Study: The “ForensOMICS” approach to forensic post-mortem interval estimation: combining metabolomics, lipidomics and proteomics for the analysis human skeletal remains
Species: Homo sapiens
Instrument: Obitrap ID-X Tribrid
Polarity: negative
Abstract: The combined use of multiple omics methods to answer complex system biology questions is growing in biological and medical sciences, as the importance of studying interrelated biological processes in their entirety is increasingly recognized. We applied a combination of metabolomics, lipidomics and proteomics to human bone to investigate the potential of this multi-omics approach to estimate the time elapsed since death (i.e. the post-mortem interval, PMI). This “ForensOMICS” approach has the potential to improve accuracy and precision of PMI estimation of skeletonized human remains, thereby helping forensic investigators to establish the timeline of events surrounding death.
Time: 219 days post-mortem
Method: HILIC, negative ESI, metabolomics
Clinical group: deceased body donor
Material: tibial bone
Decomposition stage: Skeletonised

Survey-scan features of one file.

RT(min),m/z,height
9.28,904.568,4.6e4
9.28,706.594,3.4e4
9.28,894.650,3.1e4
9.28,677.581,2.9e4
9.28,855.559,2.9e4
9.29,752.547,1.6e5
9.29,702.578,1.5e5
9.29,836.579,1.2e5
9.29,871.687,5.4e4
9.29,734.528,5.1e4
9.29,780.596,3.2e4
9.29,1047.743,3.2e4
9.29,783.567,3.0e4
9.30,707.592,1.3e5
9.30,706.557,1.0e5
9.30,830.565,5.1e4
9.30,898.552,3.4e4
9.30,729.598,3.2e4
9.30,751.499,3.1e4
9.30,776.811,2.9e4
9.31,884.679,9.0e4
9.31,539.469,5.6e4
9.31,670.552,4.9e4
9.31,805.583,4.4e4
9.33,692.608,4.9e4
9.34,716.594,1.4e5
9.34,566.488,3.1e4
9.34,743.614,2.9e4
9.35,666.593,6.6e4
9.35,994.638,3.4e4
9.35,926.651,7.7e4
9.35,657.560,3.8e4
9.36,848.635,7.3e4
9.36,913.659,6.6e4
9.36,760.619,5.1e4
9.36,608.319,3.1e4
9.37,770.649,7.7e4
9.37,678.469,5.4e4
9.38,862.700,5.1e4
9.38,1010.563,4.4e4
9.38,714.415,4.0e4
9.38,753.637,3.6e4
9.38,724.870,2.8e4
9.39,778.556,9.3e4
9.39,591.570,8.3e4
9.39,875.600,7.0e4
9.39,907.699,6.0e4
9.39,870.673,5.6e4
9.39,838.641,5.4e4
9.39,943.581,4.6e4
9.39,881.662,3.6e4
9.39,651.367,2.7e4
9.40,948.594,1.1e5
9.40,870.579,5.8e4
9.40,890.690,5.8e4
9.40,810.611,4.9e4
9.40,1047.743,3.7e4
9.40,974.663,3.3e4
9.40,829.611,2.7e4
9.41,756.632,7.2e4
9.41,1016.580,4.1e4
9.41,617.585,3.9e4
9.41,896.578,3.9e4
9.41,759.610,3.5e4
9.41,788.658,3.4e4
9.41,469.126,2.8e4
9.42,865.586,9.5e4
9.42,565.554,8.0e4
9.42,942.577,6.1e4
9.42,841.564,5.7e4
9.42,839.645,3.1e4
9.42,1011.566,3.1e4
9.42,728.646,3.0e4
9.43,760.524,4.9e4
9.44,1048.773,8.1e4
9.44,830.668,3.3e4
9.45,501.145,3.5e4
9.46,526.847,2.9e4
9.47,868.685,1.2e5
9.47,798.425,3.3e4
9.48,776.811,2.7e4
9.50,693.537,9.2e4
9.50,501.477,5.1e4
9.50,824.608,4.9e4
9.50,874.696,4.1e4
9.50,447.907,2.9e4
9.50,515.894,2.8e4
9.50,827.508,2.8e4
9.51,785.627,1.2e5
9.51,1061.759,1.1e5
9.51,778.616,3.4e4
9.51,630.808,2.9e4
9.52,700.599,1.6e5
9.52,630.557,1.4e5
9.52,1018.736,8.8e4
9.52,832.641,4.9e4
9.52,658.579,2.9e4
9.53,842.669,1.6e5
9.53,670.472,6.3e4
9.54,701.602,1.2e5
9.54,884.679,8.2e4
9.54,627.557,5.5e4
9.54,605.334,2.9e4
9.55,637.586,1.5e5
9.55,395.263,2.8e4
9.55,636.822,2.7e4
9.56,695.592,1.2e5
9.56,792.578,7.7e4
9.56,713.413,6.3e4
9.56,725.602,4.3e4
9.56,364.876,3.0e4
9.56,946.650,2.9e4
9.56,758.464,2.8e4
9.57,798.591,1.3e5
9.57,752.599,6.9e4
9.57,746.590,5.3e4
9.57,776.599,3.7e4
9.57,721.409,3.5e4
9.57,358.859,3.0e4
9.57,601.376,2.9e4
9.57,962.631,2.9e4
9.58,857.674,9.9e4
9.58,759.521,9.6e4
9.58,894.719,3.6e4
9.58,729.637,3.0e4
9.58,895.653,2.9e4
9.59,706.817,3.3e4
9.59,560.884,2.9e4
9.59,750.542,2.8e4
9.60,898.695,1.2e5
9.60,850.596,7.9e4
9.60,743.613,7.5e4
9.60,844.580,4.3e4
9.60,1034.676,2.7e4
9.60,794.609,8.7e4
9.60,753.633,8.4e4
9.60,885.700,4.8e4
9.60,772.581,4.6e4
9.60,888.666,4.0e4
9.60,842.564,3.8e4
9.60,720.569,3.7e4
9.60,767.573,3.6e4
9.60,579.570,3.3e4
9.60,748.543,3.1e4
9.60,918.584,2.7e4
9.60,702.807,2.7e4
9.61,672.568,1.5e5
9.61,840.563,9.1e4
9.61,840.600,3.1e4
9.61,966.681,2.8e4
9.62,557.455,3.1e4
9.62,780.600,2.7e4
9.63,925.770,3.2e4
9.65,730.524,8.7e4
9.65,995.661,7.4e4
9.65,849.658,4.6e4
9.65,989.645,4.0e4
9.65,826.675,3.7e4
9.65,654.557,3.5e4
9.65,1070.619,2.9e4
9.66,630.557,1.2e5
9.66,784.664,9.0e4
9.66,664.586,7.3e4
9.66,1008.654,6.1e4
9.66,1002.644,3.2e4
9.66,793.654,2.8e4
9.67,657.576,5.6e4
9.67,605.404,4.7e4
9.67,1063.648,4.0e4
9.68,1099.775,8.4e4
9.68,501.429,5.2e4
9.68,662.474,4.1e4
9.69,774.635,6.2e4
9.69,685.477,3.4e4
9.70,775.639,7.1e4
9.70,502.433,3.2e4
9.71,712.643,1.2e5
9.71,826.635,8.7e4
9.71,729.543,5.6e4
9.71,838.746,3.0e4
9.71,992.637,2.9e4
9.71,662.976,2.9e4
9.72,681.505,1.0e5
9.72,683.504,5.4e4
9.72,783.724,3.9e4
9.72,452.453,3.8e4
9.72,897.809,3.2e4
9.72,440.284,3.1e4
9.72,770.649,2.7e4
9.73,451.450,7.3e4
9.73,787.622,5.2e4
9.74,912.677,3.2e4
9.75,882.700,1.4e5
9.75,950.689,3.8e4
9.75,939.626,3.0e4
9.76,903.598,3.2e4
9.76,946.650,2.9e4
9.76,601.481,2.9e4
9.77,500.850,2.9e4
9.78,579.570,1.1e5
9.78,632.604,8.0e4
9.78,754.653,7.3e4
9.78,757.544,3.4e4
9.79,744.625,5.5e4
9.79,605.334,2.8e4
9.80,682.508,5.2e4
9.80,1020.741,4.3e4
9.82,924.672,1.1e5
9.82,657.617,8.4e4
9.82,724.643,5.9e4
9.82,644.573,3.6e4
9.82,992.650,3.6e4
9.82,752.502,2.8e4
9.82,712.600,6.6e4
9.82,830.535,6.0e4
9.82,654.602,5.4e4
9.82,677.479,5.3e4
9.82,894.650,3.7e4
9.82,1076.804,3.7e4
9.82,991.637,3.3e4
9.83,731.627,5.9e4
9.83,655.604,4.0e4
9.84,688.599,1.5e5
9.84,786.626,4.7e4
9.84,700.597,3.4e4
9.84,758.594,3.3e4
9.84,855.557,3.1e4
9.84,715.619,3.1e4
9.84,705.593,2.8e4
9.84,636.821,2.8e4
9.85,677.981,5.9e4
9.85,861.701,5.3e4
9.85,646.609,4.7e4
9.85,658.620,3.8e4
9.85,726.537,3.7e4
9.85,674.582,3.4e4
9.85,751.499,3.3e4
9.85,1075.776,3.2e4
9.85,750.575,3.1e4
9.85,804.597,3.0e4
9.85,766.616,2.9e4
9.85,884.599,2.8e4
9.86,728.538,4.9e4
9.86,723.629,4.3e4
9.87,874.697,7.4e4
9.87,698.584,4.8e4
9.88,533.503,5.1e4
9.88,713.603,4.5e4
9.88,836.660,4.4e4
9.88,621.580,4.2e4
9.88,922.573,2.9e4
9.89,822.647,1.1e5
9.89,932.600,9.4e4
9.89,708.611,9.3e4
9.89,926.581,7.5e4
9.89,757.460,4.4e4
9.89,855.647,3.0e4
9.89,498.914,2.7e4
9.89,773.376,2.7e4
9.90,740.638,1.5e5
9.90,686.586,1.2e5
9.90,854.583,9.2e4
9.90,794.615,9.1e4
9.90,762.559,8.1e4
9.90,569.434,6.3e4
9.90,994.568,6.3e4
9.90,741.613,5.4e4
9.90,730.612,5.3e4
9.90,894.703,5.0e4
9.90,705.612,4.9e4
9.90,1000.587,4.3e4
9.90,694.537,4.2e4
9.90,812.601,4.1e4
9.90,976.815,3.3e4
9.91,1089.759,4.6e4
9.91,840.618,3.7e4
9.92,787.554,4.2e4
9.93,886.695,1.6e5
9.93,782.580,4.5e4
9.93,873.702,3.9e4
9.94,798.679,1.3e5
9.94,555.439,5.7e4
9.95,788.651,9.1e4
9.95,790.654,4.8e4
9.95,876.666,3.4e4
9.95,593.585,3.0e4
9.97,654.602,6.0e4
9.97,669.482,4.5e4
9.98,512.877,3.0e4
9.99,726.658,1.2e5
9.99,840.651,1.2e5
9.99,789.654,8.6e4
9.99,531.523,5.2e4
9.99,908.638,4.5e4
9.99,645.519,4.1e4
9.99,886.641,3.2e4
10.00,594.519,9.9e4
10.00,1090.820,5.0e4
10.00,858.699,4.7e4
10.00,985.743,4.2e4
10.00,406.305,2.8e4
10.01,822.752,3.2e4
10.02,605.560,6.4e4
10.02,645.617,5.8e4
10.02,740.618,4.9e4
10.02,377.243,3.7e4
10.02,716.594,2.9e4
10.04,619.601,4.5e4
10.05,712.599,4.8e4
10.05,768.669,2.9e4
10.06,722.628,7.3e4
10.06,758.639,3.0e4
10.07,738.658,1.4e5
10.07,684.603,1.4e5
10.07,868.740,1.1e5
10.07,713.621,9.2e4
10.08,870.700,9.8e4
10.08,395.263,2.8e4
10.09,671.629,2.8e4
10.10,658.589,1.4e5
10.10,555.476,3.0e4
10.11,736.643,1.1e5
10.11,885.705,6.1e4
10.11,886.709,6.1e4
10.11,918.703,2.9e4
10.12,726.617,9.5e4
10.12,667.639,3.3e4
10.12,736.604,3.2e4
10.12,849.625,2.9e4
10.13,751.654,6.6e4
10.13,723.624,6.0e4
10.13,719.566,6.0e4
10.13,688.599,3.4e4
10.13,746.563,3.4e4
10.13,770.600,3.1e4
10.14,529.508,1.3e5
10.14,1033.788,9.8e4
10.14,774.621,3.5e4
10.14,748.562,2.9e4
10.15,848.617,5.5e4
10.15,666.635,4.2e4
10.15,699.608,2.9e4
10.16,810.640,1.3e5
10.16,754.654,1.0e5
10.16,856.631,4.1e4
10.16,964.631,3.2e4
10.16,648.488,3.0e4
10.17,755.460,1.3e5
10.17,727.619,1.2e5
10.17,664.622,7.9e4
10.17,824.611,6.2e4
10.17,744.625,6.2e4
10.17,931.615,3.7e4
10.18,748.604,1.1e5
10.18,778.616,1.1e5
10.18,728.620,1.0e5
10.18,759.643,7.8e4
10.18,973.662,6.5e4
10.18,727.387,3.0e4
10.18,747.428,2.9e4
10.19,900.711,5.3e4
10.19,755.657,3.7e4
10.19,861.694,3.3e4
10.20,794.595,1.1e5
10.20,762.618,6.3e4
10.20,812.695,4.3e4
10.20,870.728,3.7e4
10.20,726.639,3.5e4
10.20,720.569,3.5e4
10.21,823.539,6.0e4
10.21,802.666,4.0e4
10.21,915.605,2.8e4
10.22,772.646,6.3e4
10.22,930.612,4.9e4
10.22,957.645,3.3e4
10.22,1046.701,2.9e4
10.22,709.361,2.8e4
10.22,922.595,2.7e4
10.24,882.755,4.9e4
10.24,676.489,3.6e4
10.24,836.767,2.8e4
10.25,736.604,4.2e4
10.25,754.632,3.8e4
10.26,879.552,4.3e4
10.26,786.677,3.9e4
10.26,747.598,3.2e4
10.27,776.651,2.7e4
10.28,1147.804,4.8e4
10.28,564.818,2.7e4
10.30,796.700,4.9e4
10.30,946.650,3.3e4
10.30,698.794,2.8e4
10.31,782.685,4.6e4
10.31,1130.853,3.6e4
10.31,884.600,2.8e4
10.33,884.716,4.1e4
10.35,708.648,4.2e4
10.35,505.497,3.4e4
10.35,515.895,3.0e4
10.35,612.298,2.7e4
